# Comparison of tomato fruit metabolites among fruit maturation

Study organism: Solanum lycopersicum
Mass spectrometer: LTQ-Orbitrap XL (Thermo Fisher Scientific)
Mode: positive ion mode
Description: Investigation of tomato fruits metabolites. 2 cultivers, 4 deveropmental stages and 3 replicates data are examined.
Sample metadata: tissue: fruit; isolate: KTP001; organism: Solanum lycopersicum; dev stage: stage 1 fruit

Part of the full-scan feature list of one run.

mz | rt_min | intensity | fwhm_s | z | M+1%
578.285 | 49.18 | 3.3e4 | 21 | - | -
199.293 | 49.21 | 5.3e4 | 12 | - | -
578.160 | 49.21 | 3.5e4 | 19 | - | -
578.242 | 49.21 | 3.3e4 | 15 | - | -
235.176 | 49.28 | 7.0e4 | 23 | - | -
199.298 | 49.28 | 6.5e4 | 49 | - | -
578.308 | 49.28 | 3.4e4 | 31 | - | -
578.223 | 49.31 | 3.4e4 | 34 | - | -
578.019 | 49.31 | 3.3e4 | 15 | - | -
578.124 | 49.31 | 3.2e4 | 23 | - | -
578.294 | 49.40 | 3.5e4 | 44 | - | -
235.176 | 49.53 | 7.2e4 | 19 | - | -
578.405 | 49.53 | 3.5e4 | 21 | - | -
578.307 | 49.53 | 3.3e4 | 23 | - | -
327.094 | 49.56 | 6.5e4 | 15 | - | -
578.373 | 49.56 | 4.6e4 | 8 | - | -
578.464 | 49.56 | 3.8e4 | 25 | - | -
578.185 | 49.60 | 3.4e4 | 17 | - | -
578.255 | 49.60 | 3.1e4 | 32 | - | -
578.209 | 49.63 | 3.2e4 | 23 | - | -
327.101 | 49.66 | 6.2e4 | 13 | - | -
578.535 | 49.66 | 3.7e4 | 19 | - | -
206.081 | 49.69 | 3.2e4 | 31 | - | -
199.293 | 49.88 | 6.3e4 | 17 | - | -
296.258 | 49.91 | 4.8e4 | 23 | - | -
327.116 | 49.91 | 4.4e4 | 6 | - | -
578.197 | 49.91 | 4.2e4 | 19 | - | -
578.142 | 49.91 | 3.9e4 | 23 | - | -
578.119 | 49.91 | 3.7e4 | 27 | - | -
269.247 | 49.98 | 7.3e4 | 25 | 1 | 20
327.087 | 50.04 | 5.0e4 | 13 | - | -
235.169 | 50.04 | 3.1e4 | 40 | - | -
235.184 | 50.10 | 9.0e4 | 52 | - | -
235.175 | 50.10 | 6.7e4 | 32 | - | -
235.188 | 50.14 | 3.3e4 | 32 | - | -
235.175 | 50.20 | 6.4e4 | 36 | - | -
578.208 | 50.20 | 3.7e4 | 17 | - | -
327.098 | 50.23 | 3.9e4 | 13 | - | -
578.274 | 50.29 | 4.1e4 | 23 | - | -
578.162 | 50.42 | 3.7e4 | 17 | - | -
280.263 | 50.45 | 5.0e4 | 23 | - | -
578.199 | 50.45 | 4.2e4 | 17 | - | -
327.080 | 50.49 | 5.3e4 | 13 | - | -
298.274 | 50.52 | 1.3e5 | 21 | 1 | 21
236.092 | 50.55 | 3.2e4 | 29 | - | -
608.268 | 50.77 | 6.1e4 | 363 | - | -
283.154 | 50.77 | 3.6e4 | 312 | - | -
374.363 | 50.84 | 3.8e4 | 11 | - | -
578.246 | 50.84 | 3.6e4 | 52 | - | -
195.138 | 50.84 | 3.4e4 | 17 | - | -
199.297 | 50.87 | 6.3e4 | 25 | - | -
205.086 | 50.90 | 4.7e4 | 29 | - | -
578.169 | 50.90 | 3.6e4 | 19 | - | -
578.187 | 50.96 | 3.9e4 | 23 | - | -
578.229 | 50.96 | 3.5e4 | 50 | - | -
149.023 | 51.00 | 7.6e4 | 32 | - | -
327.097 | 51.00 | 6.3e4 | 11 | - | -
279.159 | 51.03 | 9.2e4 | 30 | 1 | 17
199.294 | 51.03 | 6.7e4 | 99 | - | -
235.176 | 51.06 | 8.2e4 | 13 | - | -
578.209 | 51.06 | 4.4e4 | 15 | - | -
280.263 | 51.09 | 8.1e4 | 17 | - | -
327.088 | 51.09 | 5.7e4 | 11 | - | -
578.340 | 51.09 | 3.3e4 | 38 | - | -
235.169 | 51.12 | 3.2e4 | 9 | - | -
578.266 | 51.15 | 3.2e4 | 85 | - | -
578.082 | 51.22 | 3.6e4 | 10 | - | -
389.112 | 51.25 | 1.0e5 | 13 | 1 | 27
297.082 | 51.25 | 5.1e4 | 17 | 1 | 26
578.397 | 51.25 | 3.9e4 | 32 | - | -
327.099 | 51.35 | 4.3e4 | 17 | - | -
578.174 | 51.41 | 4.0e4 | 36 | - | -
235.170 | 51.44 | 3.5e4 | 25 | - | -
578.216 | 51.47 | 3.6e4 | 11 | - | -
378.044 | 51.47 | 3.5e4 | 50 | - | -
327.079 | 51.50 | 4.8e4 | 13 | - | -
327.089 | 51.50 | 4.8e4 | 21 | - | -
578.306 | 51.54 | 4.7e4 | 10 | - | -
578.241 | 51.54 | 3.4e4 | 36 | - | -
578.221 | 51.66 | 3.1e4 | 19 | - | -
327.098 | 51.69 | 4.1e4 | 10 | - | -
818.412 | 51.69 | 3.2e4 | 44 | - | -
327.083 | 51.76 | 5.3e4 | 45 | - | -
578.431 | 51.76 | 3.7e4 | 11 | - | -
235.185 | 51.79 | 9.1e4 | 42 | - | -
199.294 | 51.82 | 6.4e4 | 20 | - | -
578.284 | 51.82 | 3.3e4 | 19 | - | -
607.265 | 51.95 | 1.6e5 | 1210 | - | -
578.121 | 51.95 | 3.3e4 | 26 | - | -
578.205 | 51.95 | 3.3e4 | 19 | - | -
577.996 | 51.95 | 3.2e4 | 13 | - | -
327.076 | 52.01 | 4.7e4 | 18 | - | -
578.150 | 52.01 | 3.9e4 | 16 | - | -
282.021 | 52.07 | 6.5e4 | 277 | - | -
199.290 | 52.16 | 6.3e4 | 29 | - | -
578.302 | 52.16 | 3.2e4 | 11 | - | -
327.087 | 52.22 | 4.6e4 | 13 | - | -
578.227 | 52.28 | 3.9e4 | 17 | - | -
122.964 | 52.38 | 4.2e4 | 141 | - | -
199.286 | 52.41 | 5.8e4 | 11 | - | -
